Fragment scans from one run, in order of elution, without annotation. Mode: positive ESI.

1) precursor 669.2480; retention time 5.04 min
101.0648	18
106.0514	19
137.0765	19
212.1015	36
216.1041	36
229.1564	34
233.1277	33
261.1245	28
360.2085	18
440.2464	100
440.2967	37
441.2396	19
487.1708	19
489.2183	24
489.2555	19
538.6952	22
543.1380	17
544.1957	26
553.6887	20
585.7404	17
587.7378	29
593.7164	24
594.7729	20
603.7490	22
608.2225	24
616.7394	63
617.2339	25
617.7246	28
638.7507	24
647.7335	25
651.7473	18
652.2255	17
660.2479	30
660.7618	35
661.2316	22
669.2551	66

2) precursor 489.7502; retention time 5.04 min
110.0704	17
116.0672	10
120.0827	28
126.0629	10
136.0759	8
169.1330	34
197.1287	60
200.1408	8
217.1332	52
218.1356	17
229.1521	10
245.1239	100
246.1177	33
252.1366	9
261.1161	9
261.1390	10
271.0958	20
272.1030	10
318.1591	65
318.6571	9
338.1400	8
344.1788	12
344.1909	11
345.2026	11
369.2333	18
374.2133	11
379.6565	7
391.6932	14
392.2069	11
423.2456	10
425.7722	8
437.1931	9
440.2167	41
440.7172	19
451.2365	8
481.2579	12

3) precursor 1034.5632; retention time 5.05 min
169.1319	8
254.1599	4
338.1333	5
342.1831	4
382.1784	4
395.6732	4
403.6914	4
411.2484	9
411.2967	4
424.7266	4
440.7290	4
447.0581	4
468.2492	10
468.3030	5
556.7014	4
620.2209	6
646.4064	4
720.6848	4
725.9823	4
729.6368	4
765.2692	4
771.4352	4
781.4625	4
794.4661	5
794.5517	8
805.6090	4
810.1462	4
811.3676	4
814.3638	4
819.8254	4
834.1329	4
862.5613	5
967.7076	4
992.4886	5
992.5615	4
1034.5734	100

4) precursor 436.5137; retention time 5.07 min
106.0511	53
113.0564	12
120.0804	23
136.0745	100
143.1120	15
154.0599	15
199.0739	16
201.0843	12
211.1446	18
212.0010	12
217.0821	47
229.1735	16
229.2113	14
244.1329	17
284.0185	12
305.7899	14
324.2326	29
326.1340	12
326.2060	23
334.6542	15
349.1314	12
352.4280	12
368.1595	12
371.1552	21
374.0912	12
386.8221	13
387.0860	19
400.7109	12
407.6682	14
407.7101	13
408.7762	12
415.1778	13
416.1820	21
427.1921	16
433.6853	13
434.6617	12

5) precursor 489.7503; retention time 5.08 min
102.0613	22
116.0717	21
120.0833	46
147.0451	20
155.0852	17
169.1344	52
175.1115	21
183.1460	19
197.1339	46
211.0935	20
217.1326	28
227.1024	20
245.1124	100
246.1227	23
263.1412	21
271.1135	27
271.1897	17
318.1540	24
326.1865	32
348.1010	20
365.2068	19
378.7187	18
383.1871	22
392.1984	44
393.8925	18
398.2280	19
401.0237	18
411.2617	18
414.4894	17
423.7159	19
428.2635	18
437.1644	17
440.2308	51
440.7118	51
481.2611	21
487.2162	19

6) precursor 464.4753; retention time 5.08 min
95.0818	12
106.0478	11
136.0750	100
137.0848	14
195.1310	10
201.1483	14
211.1457	11
217.0828	10
217.1405	12
223.0643	18
224.0565	11
226.1683	11
261.1237	14
282.0462	10
290.1546	11
304.0393	10
341.2331	12
377.0618	13
378.1039	12
384.8138	12
385.7695	11
389.4380	18
401.8646	10
405.4520	11
406.1211	11
430.1169	17
434.1180	18
434.8066	10
440.8401	18
442.7919	10
444.1237	24
449.0253	12
450.1475	10
450.5451	13
450.9942	13
459.4685	11

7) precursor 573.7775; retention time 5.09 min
101.0732	19
102.0557	32
106.0554	7
129.1066	7
132.0758	14
132.1014	35
136.0700	11
197.1341	8
199.1066	22
215.1304	10
226.0798	11
230.1155	14
233.1447	9
243.1045	11
243.1355	16
261.1483	10
278.7119	7
327.1262	11
330.2018	100
331.2077	19
355.1362	7
356.1291	17
365.2518	7
370.1793	10
379.1785	20
387.6898	9
389.2119	7
393.6649	8
411.2803	6
434.1999	13
439.2626	6
441.2306	13
443.7076	9
469.2239	6
526.2386	18
563.8255	7

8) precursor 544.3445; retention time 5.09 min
98.0632	17
136.0780	26
147.1083	18
165.0981	18
169.1381	28
183.1517	54
197.1344	19
211.1447	35
212.1401	23
227.1037	18
233.1297	20
305.1115	17
359.2278	19
366.8421	17
371.6877	22
371.7310	17
372.2148	38
377.6967	17
380.2125	17
386.8991	17
404.4569	17
405.6767	20
407.2591	28
407.7533	17
424.7053	27
436.7920	18
439.2669	22
443.7275	17
464.0685	17
485.5192	19
487.8051	100
487.9174	17
488.2957	63
505.6090	18
510.5628	18
533.7416	19

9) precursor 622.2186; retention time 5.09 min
129.1033	43
136.0757	40
148.0548	49
157.1283	38
183.1481	59
211.1453	75
213.1263	67
227.1100	77
241.0710	97
245.1314	35
253.0823	34
298.1716	45
352.1800	55
353.9802	36
354.1577	50
355.1591	35
364.0597	50
377.1809	34
382.1398	100
384.1384	46
384.1757	36
400.1650	62
401.1508	35
433.6542	38
450.2519	36
463.1202	61
472.2180	47
474.1954	36
482.1915	35
491.1241	58
540.0116	49
572.9726	36
576.1921	60
576.2315	48
594.2114	37
594.2501	37

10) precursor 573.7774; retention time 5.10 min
101.0702	38
102.0551	49
132.0999	79
136.0865	17
157.0980	24
197.1272	25
199.1044	27
213.0890	17
213.1238	16
215.1318	21
217.1384	20
241.0824	18
243.1327	97
261.1524	21
299.1579	24
313.1886	17
330.2054	100
330.2572	19
331.2098	18
337.1200	17
356.1343	34
357.1241	23
372.1566	18
379.1811	24
379.6737	17
387.6935	28
387.7366	16
441.2238	32
442.2225	32
443.2162	19
443.7143	21
467.6910	18
469.1990	26
490.2502	19
526.2444	40
544.2461	18

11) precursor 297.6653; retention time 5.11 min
95.0872	18
97.1017	18
108.0900	12
110.0738	100
111.0644	14
116.0699	57
129.1028	27
139.0901	12
139.1117	11
153.1348	12
160.9145	13
161.9466	12
166.0667	30
178.1347	27
183.1552	13
187.1426	12
197.2171	15
205.0833	12
207.0793	12
210.0010	12
216.1315	16
223.1555	51
224.1571	14
226.9375	12
233.8762	14
234.1174	24
236.8333	18
247.8806	12
250.0832	12
251.1507	63
252.1530	21
256.1373	15
257.2488	24
265.0097	12
281.0446	32
289.2720	14

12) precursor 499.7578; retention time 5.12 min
102.0554	25
115.0997	16
116.0701	39
136.0771	17
143.1205	36
148.0592	100
199.0735	14
201.1783	15
226.1141	46
227.0981	17
245.0718	36
260.1187	14
262.1052	45
280.2191	16
283.1196	16
284.1631	14
293.0021	15
312.1569	31
327.1599	14
336.0903	14
355.1569	36
358.1760	20
375.7856	16
385.2873	14
391.1953	15
394.3106	15
397.2001	18
401.2144	14
418.4124	15
421.1958	14
426.2370	40
454.2124	48
454.2515	45
454.3086	17
455.2384	31
461.1601	16

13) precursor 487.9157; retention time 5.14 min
102.0529	12
116.0703	100
117.0699	13
150.0616	8
199.1226	7
213.1225	21
227.1044	21
229.1503	19
239.1390	7
245.1196	34
279.1937	7
292.1740	9
323.6942	7
326.1123	7
326.1873	11
346.1537	8
360.1833	8
364.7341	9
383.9165	10
389.1822	24
391.6569	7
394.4590	8
397.9749	7
410.5022	8
428.7984	7
432.2557	7
434.0262	8
464.6590	7
466.1602	7
467.0407	9
475.0067	9
479.2658	8
485.1671	8
486.2435	14
486.2961	9

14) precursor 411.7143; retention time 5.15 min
110.0736	53
130.0885	13
136.0732	70
156.0779	17
175.1227	16
199.1097	17
201.1270	37
227.1033	17
233.1367	14
244.1255	28
251.1507	14
251.1848	16
253.1425	21
263.1429	14
274.1563	15
283.1343	12
291.9794	16
293.1060	17
304.8605	13
305.1669	13
306.9223	12
322.1880	15
323.2122	13
331.1869	100
331.6823	19
331.7073	23
332.1063	13
332.1867	19
332.2180	13
332.3943	15
337.2184	22
365.2279	20
366.1855	41
367.1992	15
371.0455	14

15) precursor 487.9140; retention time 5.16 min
102.0526	8
116.0714	100
120.0765	6
129.1059	7
182.0874	11
227.1037	27
229.1540	8
244.1255	6
245.1110	43
246.1294	8
263.1620	13
293.0452	6
324.9662	6
331.6883	6
356.2250	6
384.9682	6
388.2140	6
389.1775	10
428.2033	7
428.9437	6
429.7148	6
430.2167	7
430.2806	7
431.9674	6
432.3069	6
441.2011	7
446.8702	6
447.4050	6
449.3295	6
456.1078	9
463.9632	7
486.0216	5
486.2669	9

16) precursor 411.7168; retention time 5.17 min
110.0724	21
116.0696	20
120.0893	10
129.1028	10
136.0763	100
147.0380	7
169.1360	9
175.1231	12
197.1212	7
199.1090	13
201.1296	18
223.1497	10
225.0484	5
226.1330	6
227.1078	26
250.0141	7
251.1480	18
251.1779	13
252.1560	6
264.1478	5
269.1624	5
283.1385	10
304.8542	6
305.1706	7
322.2083	5
331.1891	45
331.6898	10
332.6830	8
338.6693	6
340.1799	10
361.7995	6
366.1866	27
367.2064	7
372.1524	9
373.0276	6
395.1900	7

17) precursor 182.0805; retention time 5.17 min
96.9374	5
97.9687	100
98.9787	4
99.9327	5
100.9307	11
113.9641	29
115.9801	5
116.9730	5
118.9410	9
128.9405	8
136.9529	5

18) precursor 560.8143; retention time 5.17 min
116.0656	11
130.0483	20
136.0716	14
147.0726	100
182.0770	28
189.1224	17
233.1305	11
248.1255	41
249.1218	20
258.1456	13
283.1150	14
332.1849	22
354.7010	11
374.7130	12
380.7400	17
411.9284	12
422.6508	15
440.2817	12
447.1077	12
453.2382	29
471.1651	12
487.1868	18
488.2691	14
488.5283	12
491.9223	14
495.7234	13
496.2932	13
517.1748	13
546.2599	13
549.3082	15
550.3070	12
551.2507	13
551.6097	17
551.8116	15
555.3187	21
555.3630	18

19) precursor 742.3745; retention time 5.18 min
120.0840	11
155.0844	21
183.1503	7
217.1347	31
231.0978	79
232.1038	10
240.1817	8
245.1274	18
252.1373	13
269.1761	10
302.1433	15
337.2221	56
338.2164	11
357.0618	8
365.2177	60
365.2512	23
366.2220	13
371.2071	10
399.1992	10
441.2387	12
459.0933	9
461.2669	9
484.2903	72
485.2911	33
498.2490	10
498.2808	20
512.2871	79
513.2975	26
518.4538	7
595.3058	25
595.3755	10
596.2985	12
617.3112	8
645.3549	7
724.3787	7
742.3768	100

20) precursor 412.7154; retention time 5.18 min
110.0720	35
116.0719	18
119.0531	9
120.0834	11
136.0750	100
137.0783	14
147.0411	11
147.0793	9
175.1160	10
187.0594	6
199.1072	11
201.1391	12
213.1260	9
217.1225	9
227.0987	21
229.1251	7
244.1301	14
251.1572	12
282.9534	7
287.0410	7
305.1750	7
318.1458	8
322.1911	17
323.1927	9
331.1864	42
331.2306	14
331.6841	13
332.1906	9
332.9574	7
338.3528	7
343.8269	6
349.1482	7
350.2104	6
365.3289	8
366.1605	8
367.1677	7

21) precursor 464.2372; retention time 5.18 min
120.0829	34
136.0738	77
156.0753	100
182.0788	33
197.1273	24
199.1059	29
204.0573	26
217.1420	54
231.1185	39
233.1247	23
245.1273	47
252.1271	30
257.1374	23
261.1265	77
285.0228	27
299.0639	29
300.1069	25
310.2077	23
320.0459	34
334.6754	30
337.2257	36
347.0320	23
350.2026	23
355.0676	40
358.2209	23
366.2173	30
374.1577	23
380.7306	24
382.6954	31
383.2103	28
390.7327	24
405.1539	25
413.2859	24
440.0870	24
462.1537	70
464.2313	37

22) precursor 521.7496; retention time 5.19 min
110.0722	40
116.0706	12
120.0823	27
136.0762	72
182.0771	14
217.1302	44
226.1174	13
233.1294	78
245.1290	86
246.1307	14
261.1239	100
271.1030	63
310.2145	12
312.1870	27
318.1685	27
318.6637	15
319.1902	14
359.0287	12
365.2310	13
380.2057	12
381.1890	11
391.6971	32
392.6878	12
408.1963	54
409.1874	21
409.2282	14
409.2853	19
431.2693	12
440.2151	33
440.7154	24
455.2284	11
464.2770	11
469.2218	13
481.2269	11
502.2855	18
521.7493	51

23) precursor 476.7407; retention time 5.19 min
113.0600	19
116.0675	16
120.0810	52
129.0980	18
148.0599	15
148.0835	8
149.1209	8
202.1117	9
213.1175	18
217.1345	25
227.0939	30
227.1230	15
228.1083	12
229.1550	10
244.1591	9
245.1258	22
276.1620	19
326.1690	18
329.6783	21
331.6715	9
333.1890	16
350.7277	9
374.1772	20
375.1733	11
376.1911	8
381.7870	8
394.2215	15
396.1875	9
403.2045	100
403.2661	8
403.7164	40
404.2045	49
444.7152	9
445.2250	8
473.2489	14
476.7459	19

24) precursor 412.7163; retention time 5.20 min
110.0702	9
115.0809	4
116.0710	10
119.0471	8
120.0827	14
136.0750	100
137.0793	9
147.0404	12
175.1172	12
199.1114	11
201.1256	13
217.1422	4
227.0999	9
229.1328	8
245.0518	5
251.1479	7
254.8168	4
257.0466	4
261.1456	5
263.1326	5
295.9366	5
298.9886	5
305.1667	15
322.1815	21
331.1990	42
331.6848	13
332.1883	9
340.1845	4
343.8167	5
345.3242	4
365.2112	6
366.1777	10
380.2537	5

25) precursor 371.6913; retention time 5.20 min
106.0474	29
116.0711	35
119.0507	20
120.0835	37
129.1010	13
136.0751	95
147.0500	12
155.0858	45
156.0819	11
165.0618	14
183.1483	22
185.1380	14
188.1392	12
197.1277	26
197.1486	12
213.0846	15
217.1268	29
223.0170	11
226.1215	24
227.1269	15
231.1001	100
232.1043	13
236.8756	11
245.1238	24
252.1299	33
269.1637	15
282.0532	15
286.0172	11
290.1577	15
299.0774	17
302.1536	31
337.2191	30
340.1488	12
348.1615	12
358.2234	11
365.2285	18

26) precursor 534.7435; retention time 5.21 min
98.0584	15
102.0539	58
116.0717	23
120.0824	14
126.0530	16
136.0774	21
169.1325	32
183.1457	35
197.1215	29
211.1509	60
213.1239	93
217.0792	38
217.1345	11
227.1031	12
245.1261	15
308.1960	49
308.2411	11
324.2335	10
326.2006	31
332.1992	10
342.1825	15
344.1736	16
353.6775	10
406.0763	10
408.6933	12
421.2725	73
422.2834	18
423.2599	100
424.2671	33
428.1556	10
450.1033	13
476.0810	10
488.7477	74
489.2347	40
494.1046	18
527.3308	12

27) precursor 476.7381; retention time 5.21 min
101.0725	13
102.0503	8
116.0710	13
120.0812	66
121.0865	9
129.1026	37
130.0538	11
136.0753	8
148.0623	14
183.1515	9
186.1246	22
199.1017	9
217.1311	18
227.1054	34
228.1034	10
229.1218	7
245.1298	15
276.1523	8
311.0683	7
326.1685	22
330.1897	7
333.1838	23
338.6728	8
352.1815	7
374.1790	14
374.2148	10
388.7246	7
394.1934	11
394.6983	8
396.8507	10
403.2064	100
403.2790	12
403.7072	39
404.2191	29
412.4992	9
431.8302	8

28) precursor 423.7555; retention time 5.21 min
98.0569	6
116.0704	9
130.0521	4
147.0751	25
160.9851	5
169.1299	17
183.1541	4
195.1194	8
197.1268	16
198.1337	4
211.1471	18
217.0757	5
223.1805	4
227.1047	12
228.1012	5
228.1232	6
233.1315	4
244.1301	100
245.1337	19
246.1430	5
262.1377	6
308.1915	12
309.2077	7
310.2108	5
328.8880	7
329.8123	5
342.1960	5
357.2015	6
377.4105	5
379.2634	7
380.2701	4
396.1039	5
405.2503	9
407.2697	10
408.2408	4
409.2355	5

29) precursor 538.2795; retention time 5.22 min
110.0699	9
169.1344	41
183.1483	18
197.1342	31
211.1428	32
217.1312	7
245.1263	8
271.1139	14
294.1736	7
308.2014	24
318.1842	9
326.2114	11
330.2104	8
376.7359	7
393.2809	9
399.2043	8
421.2909	23
421.4077	7
422.2428	11
422.2755	7
422.2953	7
422.7310	9
423.2637	45
423.3057	15
424.2618	21
429.2290	7
437.2010	7
438.2740	8
441.2462	9
442.2368	7
466.9413	7
488.7446	100
489.2480	48
489.7479	23
490.2900	9
536.3428	19

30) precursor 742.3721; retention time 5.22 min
120.0821	15
147.0647	10
155.0845	14
183.1457	24
211.1446	14
217.1318	37
218.1357	13
230.1243	16
231.0957	100
232.1031	22
240.1887	12
245.1243	31
252.1338	10
261.1287	11
268.1602	10
299.0594	13
302.1483	13
337.2253	51
365.2188	61
366.2256	24
371.2077	13
383.7070	11
399.2013	21
399.2431	15
415.2249	19
441.2374	12
484.2913	66
485.2982	22
512.2906	81
513.2889	29
594.3182	10
595.3244	29
595.3787	16
596.3621	11
707.5338	11
742.3759	94

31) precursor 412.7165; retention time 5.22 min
102.0512	15
129.0941	20
136.0757	90
147.0419	21
156.0807	17
175.1232	24
187.1142	14
188.1748	17
199.1173	15
201.1269	16
213.1260	23
227.0962	29
228.1078	19
233.1354	25
237.1212	19
244.1250	32
261.1525	21
274.1534	17
289.1580	15
294.1983	22
297.0203	20
297.1094	14
299.1660	16
300.1062	22
305.1700	16
331.1945	100
331.6855	72
332.2051	16
337.2426	22
364.1435	18
366.2011	14
375.1724	26
387.7462	15
399.2172	16
401.1761	17
409.1021	15

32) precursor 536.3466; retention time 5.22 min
102.0524	13
106.0470	12
110.0721	46
116.0682	19
120.0788	34
126.0541	20
136.0895	10
155.0878	14
167.1154	17
169.1385	35
183.1480	58
184.1499	18
195.1129	18
197.1299	17
211.1438	63
212.1527	23
213.1234	37
217.0865	29
217.1476	12
218.1333	13
233.1305	12
271.1016	38
308.1961	68
309.1909	11
323.2966	10
326.2099	29
337.2252	24
342.1856	13
355.0659	10
365.2198	11
393.2731	14
423.2626	100
423.3168	17
424.2741	33
431.7325	11
502.3143	13

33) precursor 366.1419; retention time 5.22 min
120.0864	9
136.0754	100
147.1119	7
167.0854	7
211.8005	6
217.1396	13
218.1365	9
228.1318	6
245.1330	9
252.1593	11
255.0124	7
268.9246	8
274.0505	7
276.0961	6
281.7853	6
296.9565	7
303.1145	7
306.9937	7
313.2260	10
318.1360	10
324.0428	7
335.6823	7
336.1189	6
338.1261	12
344.6629	8
345.1146	20
345.2243	9
350.1660	7
352.1186	6

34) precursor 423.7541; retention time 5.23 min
115.0841	6
116.0695	7
120.0819	7
147.0762	29
150.0400	6
169.1311	24
173.1385	6
185.1131	6
197.1257	29
199.1164	7
203.1383	6
211.1475	11
226.1292	9
227.1010	14
228.0986	7
244.1303	100
245.1302	9
275.0157	6
294.1856	8
308.1989	29
309.2053	6
310.2052	6
329.1320	6
335.0344	5
338.1537	6
339.1136	5
340.2060	7
344.8989	6
345.1792	6
354.2099	7
365.2140	6
371.3759	6
405.2584	9
406.6583	6
407.2768	24
408.2806	6

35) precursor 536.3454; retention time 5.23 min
98.0604	32
102.0597	19
106.0457	12
110.0718	50
116.0745	28
120.0826	38
126.0553	26
169.1279	26
169.1797	11
183.1508	67
185.1062	11
195.1111	22
197.1241	32
198.1248	12
211.1443	83
213.1213	62
214.1277	12
217.0812	11
217.1292	28
231.1001	11
245.1207	23
271.1032	49
272.0998	12
272.1196	12
308.2008	73
326.2163	20
327.2131	15
328.1611	12
329.0835	12
337.2193	11
365.2236	20
423.2608	100
424.2713	24
432.8349	11
474.3031	11
478.4688	11

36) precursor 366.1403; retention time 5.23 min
116.0815	7
120.0846	10
136.0759	100
137.0768	20
147.0423	9
169.0924	7
217.1344	19
219.9359	7
225.1691	7
236.1532	7
246.1521	8
255.1379	7
267.0305	7
268.0967	9
272.7740	7
287.2649	7
290.8003	9
302.2000	8
314.8973	8
315.1598	14
316.1498	8
319.1314	14
322.1262	7
323.9197	8
345.1152	24
345.3493	7

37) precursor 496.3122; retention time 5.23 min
111.0757	8
127.0845	18
127.1048	7
136.0756	12
137.0678	6
155.0805	52
156.0807	8
169.1307	8
183.1430	5
193.1100	6
211.1488	5
213.0807	8
226.1238	7
229.1528	100
230.1217	6
230.1649	8
231.1009	6
245.1140	7
248.9308	5
268.1690	12
301.1507	6
346.1570	6
353.4239	6
366.1597	6
368.8106	6
370.1029	7
371.0374	8
390.0889	5
393.1785	5
397.7061	6
398.1649	7
417.7014	6
432.9673	6
434.2020	6
439.7921	7
441.3068	5

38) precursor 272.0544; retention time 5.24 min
100.9390	2
100.9560	4
105.0332	2
119.0711	2
120.0422	2
129.0727	2
137.0208	3
142.0753	2
147.0846	2
151.0317	3
152.0338	4
154.0468	2
159.0248	4
161.0179	3
161.0790	2
169.0663	2
174.0576	5
176.0679	2
176.0895	2
188.0639	3
202.0494	13
204.0676	11
204.1331	3
210.9244	2
216.0671	13
217.0668	2
222.9698	2
227.0628	3
230.0473	12
231.0382	3
231.0662	2
237.8598	2
244.0630	24
245.0699	6
255.0534	2
272.0555	100

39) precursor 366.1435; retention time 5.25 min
120.0833	10
136.0762	100
137.0763	23
139.9791	8
157.0645	8
189.0989	7
197.1307	8
217.1334	9
217.1574	7
255.0954	8
255.7217	8
257.0272	7
264.1240	7
268.0887	10
273.0340	8
278.1001	8
283.0981	7
283.1319	8
284.1264	8
294.0250	8
300.8730	8
301.1480	12
301.8587	8
315.1322	8
318.1577	10
332.1018	8
335.9174	9
338.1326	7
343.0821	11
345.1176	15
346.1150	10
352.8647	10

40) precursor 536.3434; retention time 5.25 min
98.0617	16
103.0619	10
106.0557	15
110.0731	35
116.0758	11
141.0997	15
155.0794	13
156.0735	9
169.1347	24
181.1083	10
183.1484	92
195.1118	18
197.1301	12
211.1436	100
212.1474	14
213.1182	28
217.1326	26
229.1522	11
245.1278	22
252.1294	13
253.0903	11
265.0518	10
271.0970	24
308.1968	58
309.2025	17
318.1703	13
326.2094	33
332.1975	10
347.1924	10
365.2343	11
366.2119	12
395.3292	10
421.2795	14
423.2624	96
424.2625	36
438.2742	11

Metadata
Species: Penicillium solitum
Mass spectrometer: compact
Preparation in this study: Cultures grown on Cheese Curd Agar, extracted with acetonitrile, analysed by LC-MS/MS on a Bruker compact instrument.
Sample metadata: medium: Cheese Curd Agar; extract: acetonitrile; method: LC-MS/MS, Bruker compact; genotype: wild type
Dataset: 20200304 WT laeA P.solitum extracts
Tags: fungi, laeA
